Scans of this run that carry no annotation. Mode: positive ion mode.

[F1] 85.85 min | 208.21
[207.196, 1]
[208.170, 21]
[208.206, 100]
[208.246, 1]
[208.264, 1]

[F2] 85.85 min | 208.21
[149.083, 40]
[150.996, 7]
[166.924, 100]
[191.114, 87]

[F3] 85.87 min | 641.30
[267.301, 100]
[283.320, 21]
[284.248, 8]
[340.114, 33]
[507.513, 9]
[541.674, 8]
[556.297, 12]
[583.693, 6]
[606.440, 10]
[613.297, 13]
[621.896, 12]
[623.023, 17]
[623.814, 42]
[624.426, 96]

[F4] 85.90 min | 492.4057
[228.114, 25]
[251.223, 16]
[270.172, 69]
[307.014, 14]
[348.936, 17]
[407.176, 38]
[413.386, 16]
[418.311, 18]
[446.403, 17]
[447.468, 88]
[456.719, 15]
[465.781, 19]
[474.477, 93]
[475.391, 100]

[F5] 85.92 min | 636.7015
[324.348, 22]
[581.288, 23]
[618.793, 100]
[619.739, 60]

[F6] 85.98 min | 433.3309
[127.125, 68]
[141.120, 84]
[149.028, 25]
[167.168, 2]
[275.191, 73]
[289.176, 100]
[293.264, 28]
[303.180, 2]
[307.194, 25]
[321.055, 3]
[322.934, 3]
[373.338, 2]
[415.317, 4]
[416.450, 3]

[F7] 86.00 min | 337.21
[201.060, 4]
[205.192, 11]
[223.191, 4]
[239.211, 13]
[277.219, 13]
[278.314, 10]
[280.311, 3]
[281.330, 7]
[293.122, 6]
[301.285, 12]
[308.998, 10]
[319.398, 100]
[320.050, 29]
[322.067, 10]

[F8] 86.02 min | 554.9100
[265.316, 3]
[296.331, 2]
[314.214, 2]
[366.320, 2]
[415.292, 3]
[469.456, 8]
[470.460, 18]
[494.331, 3]
[495.284, 4]
[496.356, 4]
[497.415, 4]
[536.654, 25]
[537.834, 100]
[538.726, 8]

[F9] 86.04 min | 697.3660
[284.846, 13]
[322.163, 21]
[340.053, 35]
[425.983, 12]
[494.536, 12]
[580.801, 23]
[599.688, 15]
[612.112, 12]
[637.318, 24]
[639.672, 33]
[679.023, 61]
[679.805, 43]
[680.559, 100]
[689.023, 12]

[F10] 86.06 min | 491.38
[251.252, 14]
[270.229, 38]
[291.357, 22]
[352.839, 15]
[391.111, 14]
[406.391, 17]
[431.439, 14]
[433.256, 31]
[435.249, 82]
[448.031, 15]
[473.463, 76]
[474.417, 100]
[481.837, 15]
[483.146, 26]

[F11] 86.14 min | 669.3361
[283.103, 14]
[295.370, 75]
[340.068, 24]
[369.429, 4]
[439.515, 4]
[550.871, 9]
[552.672, 18]
[566.778, 4]
[571.343, 4]
[597.878, 5]
[606.756, 5]
[611.515, 6]
[651.317, 25]
[652.384, 100]

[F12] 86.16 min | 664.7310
[352.433, 35]
[551.441, 4]
[552.342, 14]
[607.576, 19]
[608.446, 99]
[609.495, 4]
[629.659, 6]
[646.810, 100]
[647.787, 53]

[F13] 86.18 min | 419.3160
[149.024, 25]
[263.899, 3]
[335.833, 3]
[360.839, 100]

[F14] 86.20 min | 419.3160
[113.116, 14]
[149.071, 25]
[167.182, 9]
[261.108, 31]
[265.314, 8]
[275.178, 100]
[279.234, 12]
[289.151, 22]
[293.151, 42]
[307.044, 9]
[334.098, 5]
[361.151, 7]
[401.369, 22]
[402.396, 8]

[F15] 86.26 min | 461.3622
[85.100, 46]
[99.075, 44]
[113.093, 9]
[148.994, 15]
[155.140, 75]
[167.154, 3]
[288.259, 5]
[289.157, 100]
[301.139, 2]
[303.256, 78]
[307.185, 44]
[321.220, 36]
[403.241, 2]
[443.439, 5]

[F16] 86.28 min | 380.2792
[108.110, 17]
[222.238, 23]
[252.178, 17]
[268.274, 24]
[295.222, 19]
[315.690, 14]
[321.252, 17]
[323.839, 18]
[324.730, 15]
[335.185, 16]
[336.109, 13]
[338.133, 21]
[362.361, 100]
[363.345, 62]

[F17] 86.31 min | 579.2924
[301.158, 100]
[562.653, 11]
[571.260, 2]

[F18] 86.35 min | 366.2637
[99.066, 7]
[197.060, 100]
[222.031, 8]
[259.981, 6]
[269.304, 6]
[278.922, 8]
[366.264, 14]

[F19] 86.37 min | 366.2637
[88.066, 29]
[150.041, 9]
[155.083, 10]
[279.175, 11]
[298.197, 9]
[307.124, 20]
[309.110, 48]
[311.092, 9]
[321.357, 14]
[322.276, 25]
[348.329, 100]
[349.367, 85]
[350.113, 17]
[357.355, 17]

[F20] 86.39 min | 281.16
[149.023, 61]
[150.027, 100]
[151.028, 75]
[153.977, 11]
[249.950, 9]
[264.241, 15]
[265.167, 9]
[269.993, 10]
[281.159, 26]

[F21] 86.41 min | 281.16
[149.189, 7]
[150.142, 10]
[151.046, 11]
[205.068, 19]
[206.120, 45]
[207.107, 100]
[263.327, 12]
[264.271, 2]

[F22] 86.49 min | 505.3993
[321.084, 13]
[339.315, 19]
[345.354, 15]
[411.233, 34]
[416.380, 16]
[446.353, 37]
[447.290, 18]
[448.325, 20]
[456.260, 14]
[478.427, 19]
[487.492, 100]
[488.176, 50]
[496.833, 60]
[497.465, 18]

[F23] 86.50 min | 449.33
[141.124, 94]
[149.032, 14]
[151.055, 5]
[166.953, 3]
[289.141, 47]
[290.159, 100]
[291.255, 90]
[307.295, 11]
[308.320, 28]
[309.249, 55]
[389.030, 3]
[391.341, 7]
[393.268, 4]
[431.826, 7]

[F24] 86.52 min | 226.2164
[58.088, 27]
[136.008, 7]
[137.042, 9]
[140.175, 6]
[154.099, 19]
[166.071, 100]
[168.036, 7]
[181.156, 35]
[182.212, 10]
[184.100, 13]
[185.092, 77]
[186.054, 8]
[193.228, 28]
[197.202, 7]

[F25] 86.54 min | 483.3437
[171.207, 15]
[227.072, 26]
[329.190, 36]
[343.284, 39]
[398.298, 15]
[422.813, 13]
[423.440, 36]
[424.261, 16]
[426.495, 12]
[441.918, 13]
[447.396, 17]
[465.467, 49]
[466.468, 100]
[474.860, 28]

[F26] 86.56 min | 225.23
[143.123, 6]
[150.187, 4]
[153.188, 5]
[155.150, 11]
[164.181, 16]
[164.871, 6]
[167.179, 12]
[169.176, 10]
[180.149, 28]
[184.103, 100]
[185.087, 5]
[197.125, 8]
[208.229, 31]
[209.150, 10]

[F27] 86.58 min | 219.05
[59.063, 13]
[111.009, 5]
[121.109, 4]
[134.167, 10]
[135.102, 7]
[141.068, 50]
[141.882, 7]
[159.012, 46]
[159.958, 9]
[161.120, 19]
[175.190, 3]
[177.988, 100]
[196.086, 10]

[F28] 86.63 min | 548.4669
[211.113, 16]
[305.216, 18]
[409.278, 18]
[425.162, 16]
[463.346, 32]
[474.321, 30]
[485.043, 17]
[488.127, 21]
[488.772, 15]
[489.448, 17]
[490.308, 70]
[518.613, 18]
[530.518, 100]
[531.575, 82]

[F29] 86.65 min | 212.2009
[54.946, 8]
[57.986, 46]
[112.022, 7]
[137.145, 8]
[142.140, 8]
[152.184, 97]
[155.202, 43]
[167.195, 8]
[170.166, 7]
[171.079, 19]
[179.190, 23]
[193.196, 19]
[194.177, 85]
[195.166, 100]

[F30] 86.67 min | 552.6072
[270.287, 12]
[296.344, 66]
[297.335, 19]
[313.097, 3]
[352.379, 11]
[470.392, 3]
[496.396, 8]
[534.634, 100]
[535.650, 56]
[536.522, 3]

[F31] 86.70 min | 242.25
[101.116, 42]
[114.153, 8]
[123.086, 5]
[143.142, 64]
[145.106, 3]
[156.156, 9]
[182.167, 100]
[183.140, 11]
[200.174, 6]
[200.851, 4]
[206.172, 3]
[215.174, 2]
[224.265, 15]
[225.178, 35]

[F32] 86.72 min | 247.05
[124.127, 46]
[187.009, 100]
[205.088, 11]
[206.129, 3]
[229.928, 22]

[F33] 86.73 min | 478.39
[102.128, 5]
[167.994, 10]
[241.174, 2]
[270.319, 2]
[304.905, 18]
[322.914, 22]
[360.840, 28]
[406.445, 2]
[418.856, 6]
[419.853, 100]
[420.859, 3]

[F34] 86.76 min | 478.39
[168.061, 14]
[279.257, 16]
[290.274, 16]
[391.300, 18]
[405.270, 14]
[408.706, 16]
[413.466, 14]
[419.185, 37]
[420.154, 37]
[421.517, 21]
[437.479, 16]
[460.349, 83]
[461.335, 100]
[462.389, 17]

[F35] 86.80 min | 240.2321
[140.071, 17]
[151.174, 17]
[152.177, 17]
[164.072, 13]
[168.140, 31]
[180.189, 46]
[181.172, 100]
[182.155, 97]
[198.091, 34]
[206.177, 18]
[208.204, 21]
[212.074, 12]
[222.241, 50]
[223.220, 62]

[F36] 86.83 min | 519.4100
[159.146, 14]
[213.234, 11]
[276.078, 13]
[333.328, 15]
[401.224, 14]
[421.509, 19]
[429.204, 15]
[434.058, 13]
[457.288, 11]
[459.277, 53]
[484.444, 27]
[501.474, 58]
[502.483, 100]
[503.593, 28]

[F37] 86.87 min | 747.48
[301.111, 25]
[469.317, 100]
[469.984, 2]
[606.615, 9]
[712.560, 2]

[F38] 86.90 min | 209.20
[149.026, 100]
[167.004, 45]
[191.073, 69]

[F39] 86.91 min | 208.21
[207.196, 1]
[208.146, 1]
[208.169, 20]
[208.206, 100]
[208.245, 1]
[208.254, 1]

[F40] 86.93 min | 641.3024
[267.268, 35]
[286.262, 4]
[309.128, 3]
[311.273, 3]
[340.144, 25]
[343.323, 3]
[441.132, 3]
[483.437, 3]
[524.969, 7]
[556.414, 6]
[582.417, 7]
[583.398, 3]
[607.137, 4]
[624.261, 100]

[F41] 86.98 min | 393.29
[113.036, 19]
[114.112, 10]
[149.023, 54]
[150.067, 50]
[151.081, 30]
[155.082, 14]
[169.069, 14]
[263.170, 17]
[279.064, 13]
[280.242, 48]
[281.234, 100]
[335.153, 11]
[375.372, 23]
[376.314, 47]

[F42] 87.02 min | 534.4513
[199.185, 7]
[398.007, 12]
[402.071, 8]
[403.274, 8]
[415.935, 17]
[474.182, 29]
[475.081, 13]
[475.992, 8]
[491.125, 17]
[498.413, 7]
[516.441, 93]
[517.462, 100]
[518.390, 22]
[526.160, 8]

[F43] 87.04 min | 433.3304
[127.090, 68]
[141.150, 81]
[149.049, 28]
[167.064, 3]
[273.910, 4]
[275.133, 94]
[289.103, 100]
[293.168, 27]
[307.159, 32]
[321.005, 5]
[323.040, 4]
[373.187, 3]
[415.263, 6]
[416.340, 7]

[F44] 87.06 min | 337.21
[133.139, 8]
[153.155, 8]
[159.146, 6]
[175.988, 14]
[181.088, 12]
[227.029, 7]
[253.176, 7]
[281.345, 10]
[294.181, 27]
[295.341, 18]
[319.369, 100]
[320.342, 51]

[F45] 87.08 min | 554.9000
[270.111, 9]
[296.366, 4]
[297.370, 12]
[298.323, 5]
[318.244, 3]
[367.385, 4]
[371.228, 7]
[469.375, 8]
[470.422, 25]
[496.309, 9]
[511.029, 3]
[512.581, 4]
[536.678, 43]
[537.797, 100]

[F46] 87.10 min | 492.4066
[270.311, 100]
[341.293, 33]
[347.367, 32]
[356.104, 24]
[357.363, 26]
[391.349, 33]
[407.442, 48]
[432.174, 66]
[434.370, 55]
[447.373, 79]
[460.655, 42]
[473.903, 38]
[475.360, 44]
[483.980, 83]

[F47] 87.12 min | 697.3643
[311.370, 78]
[312.316, 27]
[340.004, 40]
[425.472, 12]
[580.014, 10]
[581.301, 9]
[583.286, 10]
[599.666, 13]
[637.050, 12]
[637.684, 13]
[641.540, 10]
[678.921, 53]
[679.773, 81]
[680.504, 100]

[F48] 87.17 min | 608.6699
[296.353, 29]
[552.500, 4]
[590.755, 100]
[591.750, 62]

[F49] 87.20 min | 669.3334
[277.332, 13]
[283.263, 26]
[295.257, 100]
[339.966, 34]
[436.171, 6]
[550.869, 5]
[552.081, 8]
[552.847, 19]
[584.705, 6]
[609.851, 6]
[625.545, 10]
[650.753, 17]
[651.710, 27]
[652.474, 94]

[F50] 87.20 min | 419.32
[149.024, 21]
[176.099, 2]
[359.825, 3]
[360.839, 100]

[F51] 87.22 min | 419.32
[127.126, 100]
[141.183, 8]
[149.000, 39]
[261.053, 45]
[265.302, 13]
[275.087, 100]
[275.890, 8]
[289.172, 31]
[293.257, 36]
[307.271, 12]
[345.174, 7]
[377.131, 5]
[401.433, 17]
[402.177, 7]

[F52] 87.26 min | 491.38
[181.087, 26]
[224.021, 15]
[277.946, 14]
[355.198, 24]
[379.268, 23]
[393.676, 15]
[431.322, 34]
[432.262, 13]
[433.405, 45]
[435.319, 100]
[456.541, 13]
[464.452, 13]
[474.424, 62]
[483.435, 26]

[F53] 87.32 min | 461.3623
[85.092, 42]
[99.092, 54]
[113.134, 8]
[141.078, 80]
[148.948, 11]
[155.066, 58]
[167.038, 2]
[287.782, 3]
[289.099, 100]
[303.062, 88]
[307.181, 46]
[321.150, 29]
[402.665, 2]

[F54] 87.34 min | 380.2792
[108.085, 21]
[138.153, 17]
[237.115, 15]
[244.051, 15]
[294.993, 16]
[320.190, 28]
[322.232, 29]
[334.885, 19]
[338.212, 32]
[345.279, 22]
[352.272, 34]
[357.437, 18]
[362.245, 100]
[363.362, 96]

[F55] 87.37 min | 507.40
[91.945, 32]
[102.062, 39]
[123.024, 43]
[150.853, 35]
[191.107, 100]
[199.042, 31]
[199.890, 40]
[243.017, 83]
[263.987, 34]
[271.050, 41]
[343.742, 34]
[371.159, 44]
[388.160, 30]
[444.675, 33]

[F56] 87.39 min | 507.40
[224.812, 19]
[243.067, 26]
[253.042, 25]
[371.215, 50]
[395.131, 50]
[422.164, 26]
[423.053, 22]
[439.363, 25]
[448.493, 25]
[449.351, 42]
[471.129, 22]
[477.400, 19]
[489.493, 100]
[490.270, 42]

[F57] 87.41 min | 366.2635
[106.996, 6]
[117.006, 5]
[128.896, 5]
[164.912, 6]
[168.792, 6]
[197.060, 100]
[295.021, 7]
[321.296, 10]
[354.839, 6]
[366.267, 18]

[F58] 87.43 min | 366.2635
[99.122, 20]
[213.127, 22]
[240.198, 33]
[268.191, 20]
[279.327, 20]
[296.216, 32]
[306.320, 20]
[307.190, 25]
[308.131, 34]
[309.056, 81]
[321.318, 22]
[348.237, 84]
[349.277, 100]
[351.381, 39]

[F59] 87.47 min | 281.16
[149.034, 9]
[150.048, 14]
[151.099, 16]
[205.123, 25]
[206.069, 50]
[207.052, 100]
[235.237, 3]
[245.179, 2]
[263.262, 11]
[264.321, 4]

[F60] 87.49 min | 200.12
[57.067, 12]
[103.130, 52]
[140.129, 59]
[141.188, 4]
[142.107, 25]
[159.124, 29]
[165.214, 11]
[171.064, 7]
[182.132, 26]
[183.121, 100]
[185.128, 15]

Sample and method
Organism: Homo sapiens
Instrument: LTQ Orbitrap Velos
Material: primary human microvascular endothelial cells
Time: 36 h
Method: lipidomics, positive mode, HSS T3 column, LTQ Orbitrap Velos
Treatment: mock infection
Extract: MPLEx chloroform phase (lipids)
Title: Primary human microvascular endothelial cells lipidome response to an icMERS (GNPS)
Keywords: omics, lipidomics, MERS-CoV
